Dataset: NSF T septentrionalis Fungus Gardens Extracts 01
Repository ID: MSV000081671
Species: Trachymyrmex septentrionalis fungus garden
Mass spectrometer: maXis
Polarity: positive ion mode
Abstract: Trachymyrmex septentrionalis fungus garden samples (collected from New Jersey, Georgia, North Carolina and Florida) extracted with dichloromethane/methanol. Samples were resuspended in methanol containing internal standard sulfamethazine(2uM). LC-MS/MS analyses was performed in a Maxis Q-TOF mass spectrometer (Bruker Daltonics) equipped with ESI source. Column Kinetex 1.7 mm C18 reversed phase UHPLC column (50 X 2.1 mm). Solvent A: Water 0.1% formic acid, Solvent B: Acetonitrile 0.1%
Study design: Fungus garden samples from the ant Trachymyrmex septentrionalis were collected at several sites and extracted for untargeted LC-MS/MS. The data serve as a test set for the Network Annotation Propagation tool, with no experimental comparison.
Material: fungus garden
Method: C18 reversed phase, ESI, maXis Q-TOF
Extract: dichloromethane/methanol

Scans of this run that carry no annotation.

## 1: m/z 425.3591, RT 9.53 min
m/z (Th)	I
181.0320	5.7
191.1402	20.7
201.1721	9.4
202.1217	5.9
205.0488	7.1
205.0790	2.0
257.2243	7.2
259.1882	2.6
260.0206	12.8
268.2014	7.0
269.1644	3.8
276.1407	5.7
285.2178	4.2
286.9870	4.3
308.2987	4.4
314.1845	13.9
316.0901	7.0
335.0113	4.6
338.2802	3.5
344.1778	5.4
350.2980	3.8
371.1231	5.7
372.1394	25.3
376.1329	2.2
406.2333	4.1
408.1988	5.2
422.4007	5.1
423.3416	6.8
423.3959	6.5
425.3588	100.0

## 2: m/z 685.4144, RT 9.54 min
m/z (Th)	I
206.1865	16.8
208.2103	28.1
211.1320	100.0
212.1341	19.9
229.1425	94.2
247.1546	15.0
277.2101	18.3
278.2443	14.7
311.2241	15.7
312.2320	16.2
329.2363	29.6
330.2459	16.9
339.1778	30.6
347.2443	15.7
357.1898	49.8
367.1741	18.5
421.2581	23.3
422.2657	16.1
439.2675	82.1
457.2751	42.5
458.2891	28.1
521.3112	18.1
529.5181	20.7
530.5341	36.1
539.3852	18.9
540.3580	19.1
547.2934	15.6
548.5355	51.6
567.3129	15.2
589.5286	15.2
598.1818	15.2
651.8185	16.0
667.4023	15.4
683.4362	18.1
683.4956	82.1
685.4091	18.7

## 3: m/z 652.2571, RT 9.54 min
m/z (Th)	I
170.0805	4.0
207.0860	4.1
217.1328	6.3
219.1717	4.6
231.1831	4.3
233.1547	4.3
247.2060	28.1
250.1612	4.9
269.1515	4.1
332.1445	4.2
415.3083	4.4
439.2814	7.2
445.0355	4.7
446.0876	100.0
447.0931	30.8
448.0974	12.0
449.1077	6.2
480.3658	5.3
490.1950	4.8
540.1348	5.5
596.1924	53.8
597.2001	20.2
598.1999	13.2
599.1941	6.3
652.2560	37.1

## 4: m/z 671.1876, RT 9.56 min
m/z (Th)	I
191.1419	6.0
295.2065	4.4
330.0970	4.8
399.2654	4.3
504.2016	100.0
505.2063	36.8
506.1960	12.5

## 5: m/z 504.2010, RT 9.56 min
m/z (Th)	I
175.1102	6.7
184.0798	6.2
191.1493	11.5
198.2232	24.8
199.2222	8.3
219.1554	4.1
228.9955	4.7
243.0030	5.5
244.2263	5.9
251.0479	100.0
252.0475	11.3
279.9373	5.4
301.0567	4.2
314.0579	4.7
330.0845	4.5
336.2842	6.0
337.2154	4.5
347.2805	4.4
377.1847	4.1
378.1902	5.4
382.1175	4.8
383.1397	4.6
392.0853	4.5
445.3218	4.8
448.1345	6.1
459.3069	4.3
459.3613	4.2
501.4259	5.6
504.2022	15.9

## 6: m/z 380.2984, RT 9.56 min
m/z (Th)	I
199.9610	31.1
201.9528	7.7
210.1862	7.9
211.1519	6.8
212.1523	8.6
216.0816	6.3
222.1350	11.0
241.1346	10.6
256.2706	7.4
263.1601	5.1
264.1773	10.1
265.1793	17.3
266.1837	9.3
269.1211	11.1
279.0998	5.7
280.2693	9.7
296.1680	6.5
296.2906	8.3
296.3210	8.6
298.1438	8.3
300.2248	4.6
301.2056	6.0
309.8851	8.3
320.1428	66.4
334.1647	6.7
345.2368	5.8
346.1679	9.2
346.2525	4.6
350.1763	6.9
362.1696	5.9
363.1990	39.1
364.1998	23.2
365.1903	9.8
378.1811	8.0
378.2237	100.0
378.3723	18.1

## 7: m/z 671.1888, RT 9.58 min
m/z (Th)	I
239.0922	5.0
263.2343	5.1
295.2075	15.8
296.2060	4.2
330.1086	5.6
356.1093	4.8
361.0319	6.2
399.2679	16.6
448.1504	4.0
504.2013	100.0
505.2033	34.5
506.2133	5.7
575.5043	11.7
610.4628	7.0

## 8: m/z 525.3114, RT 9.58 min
m/z (Th)	I
169.9869	7.3
177.0485	10.1
204.1735	7.3
247.0787	4.0
254.2070	6.5
257.2114	7.1
260.1858	4.2
271.1525	6.8
311.2422	11.2
378.1935	3.7
423.2538	9.5
434.0045	3.3
439.3272	6.5
476.3400	2.8
479.3849	7.1
504.4522	3.5
522.3652	3.5
523.3522	6.2
523.4070	13.4
523.5168	6.8
525.3098	100.0

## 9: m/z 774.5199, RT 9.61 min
m/z (Th)	I
184.0742	83.1
185.0741	11.6
185.9878	4.6
199.9638	4.9
249.1160	5.3
259.0640	4.4
283.0788	4.2
295.1182	5.6
297.1371	6.3
311.1151	5.4
312.1498	4.6
334.1702	11.0
340.2831	6.1
365.2442	4.6
365.3082	6.0
390.3155	5.4
575.4955	20.9
576.5031	7.1
577.5093	4.9
578.5283	4.6
589.5216	28.9
590.5224	10.7
591.5250	5.2
602.3687	6.3
610.4651	4.6
621.3855	11.4
658.4117	4.6
662.3895	12.3
712.4842	4.8
714.4988	22.8
753.5063	4.5
757.5923	4.4
771.9197	5.0
772.4869	10.6
772.9678	6.1
774.5142	100.0

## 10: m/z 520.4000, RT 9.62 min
m/z (Th)	I
181.1196	4.6
190.1185	5.6
191.1063	21.4
208.0589	4.0
209.1203	11.0
232.1294	13.4
237.1144	5.0
250.1430	100.0
251.0470	40.6
251.1490	13.1
252.0473	8.6
270.0975	4.8
278.1405	28.8
279.1461	10.7
296.1498	35.1
297.1527	6.3
362.2738	8.0
377.1871	18.4
408.2695	14.7
409.2857	6.1
502.2803	9.9
520.3993	50.1

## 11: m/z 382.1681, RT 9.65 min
m/z (Th)	I
165.9848	7.8
169.0853	4.1
199.9657	100.0
200.9674	11.5
201.9648	19.0
304.1683	4.9

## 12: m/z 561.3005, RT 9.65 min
m/z (Th)	I
177.1244	5.8
183.1217	6.3
187.1500	5.9
188.1529	5.7
197.1329	11.8
198.1387	8.8
199.1456	7.3
206.0463	5.4
210.1402	5.4
233.1475	7.8
234.1604	7.2
238.2140	6.6
247.2084	19.1
251.0479	33.0
281.2902	6.2
293.1923	6.6
295.2093	100.0
296.2071	9.7
300.0463	5.6
307.2110	5.2
309.3269	5.4
310.2998	9.3
312.2439	6.4
312.3122	5.4
335.3218	5.8
338.2561	5.5
360.3211	13.4
377.1858	7.4
394.1577	5.9
394.3121	59.9
395.3141	30.2
396.2298	7.1
430.1402	5.8
544.4617	6.3
559.3753	6.1
559.5168	8.8

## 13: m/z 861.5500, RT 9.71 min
m/z (Th)	I
225.0848	5.8
267.1264	5.6
269.1312	7.8
283.0159	14.8
309.1395	6.0
373.2072	7.6
414.1919	6.5
415.1731	100.0
416.1797	27.1
417.1770	10.5
471.2391	63.8
472.2415	29.5
498.3288	6.0
527.2982	64.7
528.3007	22.2
529.3090	10.8
563.2385	17.0
564.2325	6.2
576.5216	6.2
577.5103	8.0
581.2378	13.5
583.3626	12.5
603.5270	7.3
619.3173	6.7
620.3028	7.0
675.3398	6.9
675.3703	6.1
676.3472	13.3
731.4193	14.4
801.5557	5.7
802.5223	9.5
804.5704	9.2
843.5374	7.0
859.1697	7.2
859.5804	5.7
861.5461	22.2

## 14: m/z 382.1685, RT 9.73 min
m/z (Th)	I
199.9656	100.0
200.9681	10.4
201.9603	10.5

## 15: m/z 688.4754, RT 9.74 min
m/z (Th)	I
207.1018	2.3
208.2058	5.4
216.0978	2.8
244.1343	2.8
247.2024	4.1
251.0903	9.5
251.1238	1.9
252.1024	2.3
290.1375	6.5
291.1464	2.0
308.1496	16.7
309.1464	2.6
311.0757	2.5
333.1727	2.0
349.0578	2.6
365.3099	3.0
388.2529	2.1
516.3339	4.7
517.3344	2.7
530.5317	3.3
531.5325	3.9
548.5464	4.1
549.5378	2.1
574.3242	2.0
575.4993	4.6
576.3500	10.1
577.3635	3.3
578.3701	2.3
626.4444	4.0
627.4370	2.2
628.4564	32.4
629.4547	10.6
632.4537	3.2
685.4551	2.8
686.4612	15.0
688.4772	100.0

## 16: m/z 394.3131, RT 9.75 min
m/z (Th)	I
168.0023	5.6
177.1647	7.4
184.1695	4.5
184.2145	7.8
191.1734	5.0
198.1763	5.8
199.9637	4.7
205.1946	8.8
210.1900	4.3
211.2076	4.0
219.2042	6.0
227.1295	4.4
237.2291	6.7
240.1116	4.3
252.2270	4.8
253.2372	5.1
268.2997	12.9
269.2936	5.4
275.2697	10.4
277.1798	4.4
292.3066	5.3
293.2797	7.6
294.2859	5.2
305.2307	6.1
307.1121	4.3
310.3107	13.6
311.3118	18.0
337.1896	4.9
375.1577	4.3
392.2137	5.5
392.3892	100.0

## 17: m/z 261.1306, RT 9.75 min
m/z (Th)	I
175.1178	5.0
184.0931	16.8
220.1099	14.3
221.1670	12.3
261.1328	100.0

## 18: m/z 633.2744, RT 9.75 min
m/z (Th)	I
177.0675	6.2
191.0282	13.2
192.0275	5.5
199.9623	4.2
206.0770	4.2
223.0571	9.9
227.0938	7.8
234.1824	11.7
239.1125	4.2
241.0743	7.1
245.1124	20.4
268.9948	4.7
273.1062	100.0
274.1066	13.4
275.0926	4.7
295.1951	4.3
299.0629	5.5
299.1931	4.5
301.0581	4.5
310.3031	4.7
329.1281	4.8
340.9677	7.3
355.0652	4.6
357.0652	5.1
359.0260	4.4
374.0058	5.2
393.1803	8.1
430.3221	6.7
467.2034	5.2
492.1492	5.6
521.3038	11.7
522.3090	4.6
523.3174	10.8
557.2244	5.3
631.4650	9.0
631.5406	5.6

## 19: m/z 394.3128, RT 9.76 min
m/z (Th)	I
167.9936	16.3
177.1687	5.9
182.1523	7.9
196.1694	7.6
199.1863	5.9
199.9673	15.7
205.1900	6.3
210.1847	5.6
215.1099	6.6
217.1637	17.7
226.1274	10.2
230.0431	7.7
233.2451	6.1
241.2397	8.5
248.1221	6.3
256.2700	4.2
259.2084	5.8
275.2732	12.7
276.2758	5.8
280.1773	6.3
282.1705	6.9
305.2305	5.5
306.2329	5.6
310.2159	10.4
310.3093	33.7
311.3149	13.4
319.3320	5.7
334.1764	7.0
336.3248	4.0
360.3359	7.8
365.2816	9.1
392.2175	9.7
392.3260	7.5
392.3874	100.0

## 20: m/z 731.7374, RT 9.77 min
m/z (Th)	I
184.0733	26.7
284.2935	15.7
366.3716	100.0
367.3768	24.5
589.5183	45.8
590.5210	22.4
591.5256	4.8

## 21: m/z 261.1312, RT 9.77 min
m/z (Th)	I
175.0052	19.5
184.1011	18.1
229.8925	8.5
261.1313	100.0

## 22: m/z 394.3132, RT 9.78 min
m/z (Th)	I
167.9953	26.6
168.9923	7.2
169.9914	5.8
170.9896	7.8
173.1293	5.0
174.9947	5.2
184.1695	8.3
187.1488	7.1
192.1400	9.3
192.1790	8.2
195.0653	8.8
198.1792	11.9
199.9651	18.5
201.1642	6.5
207.0867	6.6
212.2475	6.4
228.0430	8.8
229.1622	7.3
239.2150	5.4
242.1119	8.8
245.0613	11.8
256.2988	6.4
258.1233	7.1
267.2571	7.1
275.2809	10.9
291.2081	6.7
298.0019	8.7
310.3173	8.4
311.3147	6.6
322.3018	5.4
376.2942	6.3
391.2510	6.6
391.3945	6.9
392.2008	28.7
392.3284	11.3
392.3908	100.0

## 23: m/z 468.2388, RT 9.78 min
m/z (Th)	I
189.1272	100.0
189.1612	4.9
190.1276	6.2
300.0473	5.9
356.1115	16.3
394.2457	6.0
412.1735	86.8
413.1810	16.6
414.1738	8.6
468.2387	9.1

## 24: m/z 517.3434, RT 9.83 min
m/z (Th)	I
179.9904	4.1
251.0468	64.1
252.0473	8.5
253.0581	4.3
307.1087	86.6
308.1122	9.8
309.1113	4.8
350.2872	18.2
363.1710	100.0
364.1714	18.9
377.1810	4.2
381.1879	4.6
408.2546	4.7
444.4154	4.4
501.4536	4.5
515.3623	6.3

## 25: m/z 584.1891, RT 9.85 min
m/z (Th)	I
191.1340	10.3
209.1186	9.4
211.1174	7.2
221.1854	11.0
222.2210	8.7
245.1132	36.5
250.2238	9.3
253.1906	12.3
264.1277	7.0
274.2743	7.1
279.1561	7.0
279.1973	7.4
279.2826	7.3
280.2597	10.7
282.1869	16.1
282.2776	8.7
283.1948	10.6
287.1976	8.6
295.1219	7.4
307.1348	8.6
312.2303	8.9
318.2411	9.4
327.0784	7.6
335.1290	66.4
336.1257	18.8
337.1335	14.8
351.0110	11.7
364.1084	10.2
386.1714	7.6
417.2022	100.0
418.2065	52.1
419.1991	32.9
433.1761	9.5
433.2264	7.9
567.4556	15.1
582.4201	13.9

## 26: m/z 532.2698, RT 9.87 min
m/z (Th)	I
173.1308	6.4
179.9943	8.5
189.0246	6.7
197.0921	13.9
223.1132	9.6
224.0369	8.9
238.0197	6.8
239.1429	49.8
240.1455	13.5
241.1553	5.9
251.0554	21.2
252.0432	5.9
259.9195	6.0
260.0243	29.1
262.2162	6.1
284.2625	6.0
291.2365	7.3
307.1096	7.6
309.1053	8.2
316.0775	42.9
316.1279	10.0
317.0860	15.5
318.0826	11.6
319.0890	12.0
363.1674	21.6
366.1231	7.9
404.7830	6.9
420.1414	22.3
422.1528	7.3
474.3599	15.0
476.2047	51.0
477.2103	6.7
478.2067	10.1
498.4252	8.0
515.4254	6.4
532.2700	100.0

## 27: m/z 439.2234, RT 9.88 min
m/z (Th)	I
174.1040	7.1
189.1519	5.3
199.1455	7.2
200.1063	5.5
204.0828	5.2
213.0669	5.5
219.1842	7.0
227.1767	6.0
228.7779	4.2
232.1087	4.2
266.2850	4.8
267.1430	4.4
268.0770	5.3
272.2416	16.2
273.2397	5.9
292.2962	5.0
302.1912	100.0
303.1994	8.5
304.2198	4.8
311.1845	5.4
361.8637	7.9
382.2659	4.8
403.2262	5.0
421.3069	4.6
437.4033	5.2

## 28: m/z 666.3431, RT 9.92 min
m/z (Th)	I
351.2681	100.0
352.2712	30.1
356.1111	16.5
499.3559	11.5
610.2780	10.5
611.2815	4.4
666.3417	42.6

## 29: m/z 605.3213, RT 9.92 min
m/z (Th)	I
170.9689	65.5
178.0975	14.6
181.0442	72.9
194.1826	12.5
194.9300	12.7
201.1633	16.5
213.0150	42.5
221.1081	11.9
230.1226	18.8
237.0817	12.0
241.0680	13.3
247.1103	17.2
253.1611	13.3
263.1488	15.5
265.2418	14.3
278.0967	14.7
340.0808	22.8
342.0762	12.0
355.1415	11.9
357.1190	15.5
363.2090	13.3
372.1885	12.0
392.2603	17.6
396.1447	100.0
397.1494	15.5
398.1384	15.7
398.1614	15.5
399.1401	30.4
404.2166	16.5
467.2918	11.9
543.4494	14.4
546.2586	13.3
603.4113	19.4
603.4397	18.6
603.4974	12.8
603.5511	19.9

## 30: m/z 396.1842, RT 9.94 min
m/z (Th)	I
165.9790	4.1
199.9664	100.0
200.9685	5.4
201.9579	7.6
202.9629	5.2
394.3466	53.3

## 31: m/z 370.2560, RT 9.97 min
m/z (Th)	I
166.9781	2.7
179.1763	2.6
186.0350	2.7
188.0512	3.0
190.0700	7.7
199.9678	11.9
201.9658	7.1
202.0660	2.8
204.0852	4.6
215.2186	2.0
216.0851	4.2
218.1010	4.9
230.0983	3.5
231.1181	3.7
231.8566	1.9
242.1010	2.1
244.1122	5.1
245.1193	2.0
246.1359	6.9
258.1253	4.0
260.1367	3.0
272.1523	7.5
274.1639	6.3
275.1636	1.9
285.2950	4.5
286.1624	7.9
286.3051	3.5
287.1722	2.4
288.1770	4.0
298.2115	4.3
300.1761	6.6
314.1948	7.0
316.2050	3.7
367.3838	2.3
368.3687	2.5
370.2541	100.0

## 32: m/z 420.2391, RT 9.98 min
m/z (Th)	I
167.9937	100.0
168.0192	10.5
168.9186	5.2
169.9841	15.3
199.0283	4.8
218.0437	8.5
249.1644	9.2
253.1956	10.6
255.2070	6.2
284.0703	10.6
287.2085	8.1
314.2921	10.3
325.2795	6.9
326.1076	9.1
327.3199	15.1
339.2011	12.1
346.0652	6.1
346.2556	11.2
348.2568	13.5
358.2668	6.6
360.9922	7.7
363.1421	9.6
369.3393	5.1
371.3756	11.3
375.2088	10.3
378.2979	10.7
380.3908	11.3
394.1973	10.9
403.2333	9.5
404.2558	10.2
412.2177	10.7
418.2219	11.0
420.2416	92.4

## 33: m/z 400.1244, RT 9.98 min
m/z (Th)	I
166.9648	5.6
166.9842	14.8
167.9913	23.4
168.9820	37.8
169.9842	10.4
187.0277	13.9
199.9658	20.6
199.9953	8.7
200.9692	10.9
201.1303	10.4
201.9608	46.8
202.9646	8.4
203.9700	11.5
217.1904	6.8
221.1298	7.2
229.1651	6.5
231.9370	100.0
232.9445	6.6
233.9338	8.9
234.1956	8.3
260.2008	6.6
263.2045	11.2
280.9406	9.9
284.1975	10.0
299.2271	7.3
301.2484	6.0
305.0582	6.3
311.1334	8.8
313.2379	14.1
327.2540	6.1
350.0473	8.2
354.2720	8.5
380.3081	12.1
397.3676	10.7
398.2981	8.1
398.3410	82.9

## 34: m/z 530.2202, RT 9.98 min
m/z (Th)	I
193.1059	50.2
195.0986	25.0
198.2217	19.2
223.1585	11.1
227.0645	8.1
244.2219	7.7
249.1588	12.0
265.0586	17.6
279.0854	7.7
289.0615	8.0
293.1488	12.4
293.2014	8.1
307.1710	17.6
317.2182	10.3
321.1895	100.0
322.1880	15.7
326.1039	11.4
335.2057	17.6
336.0901	8.2
345.2318	8.0
348.2122	9.4
353.1606	15.1
362.0601	7.4
363.1753	10.1
363.2387	36.1
364.2367	27.2
391.1969	20.8
392.2129	7.8
395.2053	94.6
396.2178	11.5
397.1999	8.5
398.8852	7.2
428.2037	13.3
466.3397	8.0
517.3426	12.7
527.4349	9.0

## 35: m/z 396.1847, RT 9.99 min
m/z (Th)	I
199.9660	69.8
200.9688	10.8
201.9616	10.1
394.3477	100.0

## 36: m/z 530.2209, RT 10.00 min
m/z (Th)	I
193.1076	40.1
194.1141	15.0
196.0869	8.6
207.0890	7.9
212.0553	11.0
221.1400	7.5
225.0777	15.1
226.0752	10.7
233.1479	7.4
243.1467	7.7
264.1735	9.6
265.0647	16.6
275.1400	8.7
279.1773	11.9
295.1761	11.6
298.0717	8.0
312.0827	9.3
320.2414	8.4
321.1340	11.0
321.1872	100.0
322.1912	40.8
323.1804	7.8
335.2026	22.8
353.1621	17.9
363.2505	7.5
364.2446	7.5
366.3592	9.0
391.2064	30.2
395.2084	75.5
396.2083	23.7
428.2101	8.2
429.2115	20.8
430.2076	13.2
496.2523	12.8
509.2874	8.5
530.2153	12.1

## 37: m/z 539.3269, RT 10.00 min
m/z (Th)	I
185.1334	6.8
197.9492	6.8
215.0522	4.8
240.0225	5.7
254.0565	9.7
255.2084	5.3
264.1606	6.9
281.0858	4.2
281.1746	5.7
282.2830	39.2
283.2756	12.2
291.0883	4.5
303.0168	4.9
309.1161	4.2
321.1970	6.5
327.9827	8.8
343.2751	4.3
356.1059	4.5
360.0597	5.1
366.2483	5.6
371.1396	8.2
377.1830	4.2
384.1375	5.8
392.2036	5.2
393.2032	10.2
394.1601	6.2
402.1274	8.2
405.3542	4.6
415.2048	4.9
453.2132	4.6
454.2764	13.8
455.2858	11.1
519.3469	7.1
536.3459	5.2
536.5729	11.4
539.3250	100.0

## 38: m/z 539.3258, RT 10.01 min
m/z (Th)	I
191.1260	6.9
211.0923	4.9
228.2303	5.5
229.1096	4.7
229.1604	5.5
240.2266	4.5
243.1370	6.8
255.2161	6.2
272.1550	4.3
274.0773	6.4
282.2773	12.8
283.0335	3.8
291.1016	8.8
306.3130	3.3
323.2357	5.3
327.1765	3.3
354.1487	5.2
357.0672	6.0
365.1770	7.1
371.3207	6.7
373.0944	5.0
373.1796	6.0
373.3542	6.0
380.2576	4.2
393.2065	4.9
404.1982	4.1
453.2177	4.3
454.2781	16.1
457.2768	5.1
459.2997	3.7
493.1752	6.9
517.3519	3.5
519.3412	5.3
536.3692	5.9
537.3610	6.9
539.3235	100.0

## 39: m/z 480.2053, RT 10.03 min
m/z (Th)	I
167.9928	22.0
169.9935	20.2
178.0224	11.2
185.1198	12.3
197.9497	14.3
198.1891	13.5
198.9459	10.8
199.9596	28.3
200.9692	12.8
202.0704	15.0
212.1208	13.2
224.2020	15.9
225.1600	11.7
226.2121	25.3
243.1432	11.7
243.2085	11.2
267.2151	22.6
281.2873	9.7
295.2111	27.2
302.2490	12.3
303.9750	10.3
310.2491	19.3
310.3100	32.7
313.2144	25.8
335.2815	9.6
336.0713	16.2
337.2969	15.0
365.2210	11.2
389.2086	9.9
390.2557	15.3
396.4186	96.7
478.2838	9.7
478.3353	11.4
478.4404	24.2
478.4921	9.4
480.2024	100.0

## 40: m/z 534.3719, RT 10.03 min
m/z (Th)	I
167.9954	8.0
195.1112	5.0
207.9934	7.5
213.0139	5.2
232.1065	6.3
235.1411	4.5
251.0428	20.7
265.0618	100.0
266.0676	11.4
267.0629	6.7
274.0229	4.0
277.1090	7.0
282.2782	15.4
284.2890	5.1
287.1750	5.3
287.2279	6.6
307.1160	5.0
321.1807	5.4
325.1282	6.6
355.1941	4.4
369.3214	11.8
369.4551	4.2
377.1931	11.3
391.2005	64.2
392.2077	22.8
396.2126	4.9
423.3953	4.4
452.3274	4.6
454.2749	11.8
455.2801	6.4
463.2868	4.0
492.4595	7.2
517.3441	61.2
518.3466	38.6
519.3398	6.4
532.4722	6.0
